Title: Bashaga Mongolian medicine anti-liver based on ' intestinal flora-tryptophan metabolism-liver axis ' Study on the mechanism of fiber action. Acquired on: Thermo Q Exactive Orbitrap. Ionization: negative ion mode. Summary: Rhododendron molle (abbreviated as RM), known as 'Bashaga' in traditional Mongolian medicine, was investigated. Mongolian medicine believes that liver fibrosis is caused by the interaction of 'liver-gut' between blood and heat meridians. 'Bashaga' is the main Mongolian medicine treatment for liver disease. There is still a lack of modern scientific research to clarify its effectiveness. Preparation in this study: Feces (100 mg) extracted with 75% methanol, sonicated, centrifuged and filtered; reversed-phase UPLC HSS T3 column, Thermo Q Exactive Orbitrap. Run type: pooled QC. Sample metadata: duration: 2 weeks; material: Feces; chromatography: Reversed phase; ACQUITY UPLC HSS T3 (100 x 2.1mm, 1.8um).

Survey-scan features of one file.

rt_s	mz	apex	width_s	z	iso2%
528	608.188	5.7e5	9	-	-
528	116.920	5.6e5	26	-	-
530	353.212	2.6e6	7	1	-
532	439.246	2.2e6	13	1	3
532	403.285	8.2e5	13	1	-
535	568.362	2.6e6	11	1	6
537	391.285	2.7e6	9	1	-
537	521.333	2.2e6	11	1	-
537	363.291	1.8e6	11	1	-
543	445.332	7.5e5	11	1	-
545	477.343	2.4e6	8	1	5
545	295.228	1.1e6	8	1	-
545	397.169	1.0e6	8	1	-
545	469.257	9.2e5	17	1	-
545	297.243	5.9e5	8	-	-
547	464.314	2.5e6	8	1	-
547	582.233	5.3e5	9	1	60
550	134.893	1.3e7	13	-	-
550	146.965	6.6e6	11	-	-
550	136.891	4.4e6	13	-	-
550	271.228	3.4e6	9	1	-
550	135.894	1.6e6	9	1	31
550	132.899	7.0e5	11	-	-
550	433.332	5.9e5	9	1	-
550	216.880	5.9e5	9	-	-
550	116.920	5.4e5	22	-	-
554	521.333	2.0e6	9	1	-
554	475.343	5.8e5	9	1	-
556	595.384	1.2e6	9	1	8
556	547.349	9.8e5	9	1	-
560	435.348	1.3e6	27	1	6
564	144.922	1.3e6	55	-	-
564	389.306	7.7e5	14	1	3
566	403.285	1.0e6	8	1	-
568	297.243	3.0e6	8	1	-
568	116.920	6.5e5	12	-	-
570	405.301	6.7e6	8	1	-
570	453.195	4.1e6	10	1	5
570	505.226	8.8e5	8	1	-
572	136.891	3.9e6	10	-	-
572	547.349	2.3e6	9	1	6
572	401.142	1.9e6	9	1	-
572	135.894	1.6e6	10	1	27
572	377.306	1.1e6	6	-	-
572	478.134	6.7e5	10	1	57
572	564.338	5.3e5	9	1	-
575	571.289	1.0e6	21	1	8
579	271.228	1.1e7	6	1	1
579	377.142	4.2e6	9	1	-
579	545.392	1.4e6	9	1	7
579	396.116	7.3e5	6	1	24
579	339.215	7.3e5	6	1	-
583	439.285	1.6e6	9	1	-
583	285.243	1.2e6	11	1	-
583	465.312	7.9e5	7	1	-
583	116.920	7.7e5	11	-	-
583	469.332	5.5e5	7	-	-
585	473.327	6.8e5	7	1	-
588	623.416	7.3e5	9	1	-
590	327.127	2.0e6	9	1	-
592	441.301	4.5e6	9	1	4
596	469.257	9.7e5	17	1	11
596	434.273	7.8e5	6	1	-
598	136.891	2.4e6	27	-	-
600	427.158	1.5e6	9	1	-
600	297.243	1.4e6	10	1	-
602	417.301	1.0e6	6	-	-
606	391.322	7.8e6	9	1	4
606	100.932	1.6e6	40	-	-
606	353.143	1.5e6	9	1	-
606	437.327	6.5e5	9	1	-
613	339.233	7.1e7	9	1	3
613	163.111	6.2e5	6	-	-
615	403.158	1.2e7	9	1	4
615	488.136	1.2e6	13	-	-
615	426.301	8.4e5	6	-	-
615	401.163	6.2e5	6	-	-
617	341.142	7.6e6	6	1	-
617	360.117	7.1e5	6	-	-
619	112.984	6.2e5	19	-	-
619	201.905	5.8e5	45	-	-
624	549.364	2.2e6	9	1	-
626	379.158	3.8e7	11	1	3
626	116.927	3.1e7	24	1	2
626	455.210	6.9e6	9	1	-
626	117.927	3.4e6	13	1	-
626	377.164	1.9e6	11	1	-
626	429.173	1.8e6	9	1	-
626	114.933	1.4e6	26	-	-
626	112.984	1.4e6	9	-	-
626	165.018	1.3e6	9	1	-
626	398.132	1.1e6	11	1	-
626	132.922	1.1e6	24	-	-
626	454.203	9.8e5	9	-	-
626	135.970	8.5e5	15	-	-
626	248.960	7.6e5	9	-	-
626	316.948	7.4e5	9	-	-
626	642.396	6.4e5	6	1	-
626	438.208	6.2e5	6	-	-
626	395.153	6.0e5	11	1	-
626	429.195	5.4e5	9	-	-
628	136.890	3.5e6	17	-	-
628	464.135	1.3e6	13	1	-
630	341.142	1.7e6	9	-	-
630	135.894	1.2e6	26	-	-
630	475.343	6.2e5	9	-	-
632	299.259	1.0e6	11	-	-
638	135.894	1.2e6	11	-	-
638	549.364	8.4e5	9	1	-
643	591.463	5.4e5	38	-	-
645	567.463	6.6e5	6	-	-
653	405.174	2.3e6	8	1	-
653	212.987	1.1e6	38	-	-
653	149.993	5.2e5	36	-	-
655	128.009	2.6e6	17	1	-
655	135.894	1.9e6	11	-	-
655	497.258	8.9e5	8	-	-
655	627.209	5.7e5	8	-	-
658	397.332	5.6e5	11	1	-
660	445.332	2.6e6	8	1	-
660	299.259	6.0e5	11	1	-
660	545.258	6.0e5	6	1	-
666	355.158	2.2e7	9	1	2
666	311.169	4.3e6	32	-	-
666	135.970	1.5e6	8	-	-
666	440.135	1.4e6	13	1	-
666	431.189	1.3e6	13	1	-
666	353.164	1.0e6	13	-	-
666	132.899	9.6e5	19	-	-
668	511.310	8.2e5	13	1	-
670	134.893	3.6e7	21	-	-
670	136.890	1.2e7	21	-	-
670	135.894	3.9e6	24	1	33
670	216.853	5.6e5	96	-	-
673	146.965	1.5e7	79	-	-
673	100.932	6.4e6	32	-	-
673	243.899	4.6e6	9	-	-
673	419.353	3.5e6	9	1	-
673	128.009	2.3e6	28	-	-
673	245.894	1.8e6	9	-	-
673	135.970	1.3e6	9	-	-
673	482.348	9.6e5	6	-	-
673	455.330	6.7e5	6	-	-
677	381.174	3.5e7	9	1	3
677	466.151	2.6e6	9	1	7
677	379.179	1.6e6	6	-	-
677	165.018	1.0e6	28	1	-
677	129.975	8.9e5	62	-	-
677	101.932	8.9e5	19	-	-
677	312.172	8.3e5	30	-	-
679	115.919	4.7e7	34	1	6
679	116.920	5.6e6	21	-	-
679	113.925	2.1e6	32	-	-
679	132.922	2.0e6	21	-	-
679	145.922	1.2e6	45	1	-
679	126.904	5.2e5	34	-	-
681	144.922	1.0e7	53	1	3
683	201.905	8.5e5	77	-	-
683	312.836	7.6e5	36	-	-
685	497.258	1.0e6	11	1	-
694	200.858	2.1e6	36	-	-
698	481.299	1.9e6	13	1	4
700	532.925	6.6e5	17	1	32
702	136.890	4.3e6	21	-	-
702	234.819	1.3e6	34	-	-
705	116.920	2.1e6	13	-	-
707	105.959	7.7e5	11	-	-
711	401.898	1.8e6	73	-	-
711	231.943	1.7e6	88	-	-
711	486.876	1.2e6	68	-	-
711	316.921	8.2e5	79	-	-
719	297.243	2.2e6	9	1	-
726	141.923	9.7e5	24	-	-
732	135.970	4.0e6	26	1	4
732	105.959	1.8e6	28	-	-
732	132.922	1.2e6	11	-	-
735	243.899	1.7e7	55	-	-
735	245.894	6.4e6	55	1	13
735	149.993	6.1e6	45	1	-
735	116.920	3.0e6	19	-	-
735	571.854	1.1e6	64	-	-
735	293.179	6.1e5	17	1	-
735	656.831	5.7e5	62	-	-
737	136.890	2.4e6	17	-	-
737	141.923	1.8e6	19	-	-
739	383.189	6.0e5	8	-	-
741	161.913	4.0e6	39	-	-
745	105.959	1.4e6	19	-	-
745	135.894	8.6e5	36	-	-
754	234.819	1.4e6	32	-	-
754	484.834	5.5e5	28	1	-
758	314.879	6.4e5	34	1	-
762	666.059	1.1e6	9	1	-
764	132.922	1.5e6	36	-	-
769	525.289	1.3e6	9	1	-
